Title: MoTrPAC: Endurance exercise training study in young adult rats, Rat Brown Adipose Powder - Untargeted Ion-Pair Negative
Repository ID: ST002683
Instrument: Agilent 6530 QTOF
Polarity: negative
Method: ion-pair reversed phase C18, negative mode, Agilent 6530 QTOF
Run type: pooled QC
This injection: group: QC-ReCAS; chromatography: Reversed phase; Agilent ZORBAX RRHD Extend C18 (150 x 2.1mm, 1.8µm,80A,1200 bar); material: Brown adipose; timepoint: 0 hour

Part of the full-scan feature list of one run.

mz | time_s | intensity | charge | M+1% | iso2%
668.040 | 807 | 2.6e3 | - | - | -
418.998 | 807 | 2.5e3 | - | - | -
764.045 | 807 | 2.3e3 | - | - | -
841.054 | 807 | 2.1e3 | - | - | -
865.063 | 807 | 2.1e3 | - | - | -
665.036 | 808 | 6.1e3 | 1 | 54 | -
651.033 | 808 | 5.7e3 | - | - | -
555.353 | 808 | 5.3e3 | - | - | -
645.029 | 808 | 5.1e3 | 1 | 65 | -
549.021 | 808 | 4.7e3 | - | - | -
755.044 | 808 | 4.5e3 | - | - | -
717.043 | 808 | 4.1e3 | 1 | 64 | -
505.011 | 808 | 4.0e3 | - | - | -
553.017 | 808 | 3.9e3 | - | - | -
545.019 | 808 | 3.9e3 | - | - | -
571.023 | 808 | 3.6e3 | - | - | -
807.054 | 808 | 3.3e3 | - | - | -
644.032 | 808 | 3.0e3 | - | - | -
781.051 | 808 | 3.0e3 | - | - | -
501.010 | 808 | 2.9e3 | - | - | -
826.029 | 808 | 2.5e3 | - | - | -
585.328 | 808 | 2.0e3 | - | - | -
590.027 | 808 | 2.0e3 | - | - | -
812.046 | 808 | 1.9e3 | - | - | -
544.027 | 808 | 1.9e3 | - | - | -
661.036 | 809 | 5.2e3 | - | - | -
693.036 | 809 | 5.2e3 | - | - | -
701.039 | 809 | 5.0e3 | 1 | 58 | -
689.040 | 809 | 4.7e3 | - | - | -
681.031 | 809 | 4.6e3 | - | - | -
757.043 | 809 | 4.1e3 | 1 | 73 | 109
635.030 | 809 | 4.0e3 | - | - | -
793.049 | 809 | 3.5e3 | - | - | -
831.055 | 809 | 3.3e3 | - | - | -
614.032 | 809 | 3.2e3 | - | - | -
686.042 | 809 | 2.7e3 | - | - | -
606.025 | 809 | 2.7e3 | - | - | -
596.035 | 809 | 2.6e3 | - | - | -
427.003 | 809 | 2.1e3 | - | - | -
887.073 | 809 | 2.0e3 | - | - | -
851.060 | 809 | 2.0e3 | - | - | -
572.015 | 809 | 2.0e3 | - | - | -
703.040 | 810 | 5.5e3 | - | - | -
679.036 | 810 | 5.4e3 | - | - | -
741.041 | 810 | 5.0e3 | 1 | 60 | -
739.043 | 810 | 4.6e3 | - | - | -
773.046 | 810 | 4.4e3 | 1 | 57 | -
705.041 | 810 | 4.1e3 | - | - | -
777.045 | 810 | 3.9e3 | - | - | -
621.023 | 810 | 3.9e3 | - | - | -
763.043 | 810 | 3.7e3 | - | - | -
779.049 | 810 | 3.7e3 | - | - | -
664.035 | 810 | 3.4e3 | - | - | -
642.045 | 810 | 3.4e3 | - | - | -
658.044 | 810 | 3.1e3 | - | - | -
734.052 | 810 | 2.9e3 | - | - | -
817.049 | 810 | 2.8e3 | - | - | -
568.017 | 810 | 2.3e3 | - | - | -
844.064 | 810 | 1.9e3 | - | - | -
871.058 | 810 | 1.9e3 | - | - | -
715.037 | 811 | 5.3e3 | - | - | -
697.039 | 811 | 5.2e3 | - | - | -
711.039 | 811 | 5.2e3 | - | - | -
745.038 | 811 | 4.9e3 | 1 | 57 | 99
673.036 | 811 | 4.8e3 | - | - | -
723.041 | 811 | 4.7e3 | 1 | 65 | 98
707.038 | 811 | 4.5e3 | 1 | 69 | 105
699.039 | 811 | 4.2e3 | - | - | -
801.052 | 811 | 3.6e3 | - | - | -
783.056 | 811 | 3.6e3 | 1 | 58 | -
823.050 | 811 | 3.4e3 | - | - | -
628.036 | 811 | 3.2e3 | - | - | -
658.037 | 811 | 3.1e3 | - | - | -
650.033 | 811 | 3.0e3 | - | - | -
795.050 | 811 | 3.0e3 | - | - | -
827.053 | 811 | 2.8e3 | 1 | 63 | -
588.031 | 811 | 2.7e3 | - | - | -
750.054 | 811 | 2.6e3 | - | - | -
610.036 | 811 | 2.5e3 | - | - | -
857.058 | 811 | 2.4e3 | - | - | -
798.063 | 811 | 2.1e3 | - | - | -
520.012 | 811 | 1.9e3 | - | - | -
464.301 | 812 | 5.0e3 | 1 | 36 | -
733.040 | 812 | 5.0e3 | - | - | -
751.042 | 812 | 4.4e3 | 1 | 59 | -
769.047 | 812 | 3.7e3 | - | - | -
678.039 | 812 | 3.5e3 | - | - | -
598.032 | 812 | 3.3e3 | - | - | -
280.159 | 812 | 3.2e3 | - | - | -
662.036 | 812 | 2.9e3 | - | - | -
582.026 | 812 | 2.9e3 | - | - | -
690.043 | 812 | 2.8e3 | - | - | -
638.037 | 812 | 2.5e3 | - | - | -
790.054 | 812 | 2.4e3 | - | - | -
776.048 | 812 | 2.2e3 | - | - | -
794.053 | 812 | 2.1e3 | - | - | -
698.102 | 812 | 2.0e3 | - | - | -
527.297 | 813 | 6.5e3 | 1 | 37 | -
727.035 | 813 | 5.2e3 | - | - | -
737.042 | 813 | 4.2e3 | 1 | 60 | -
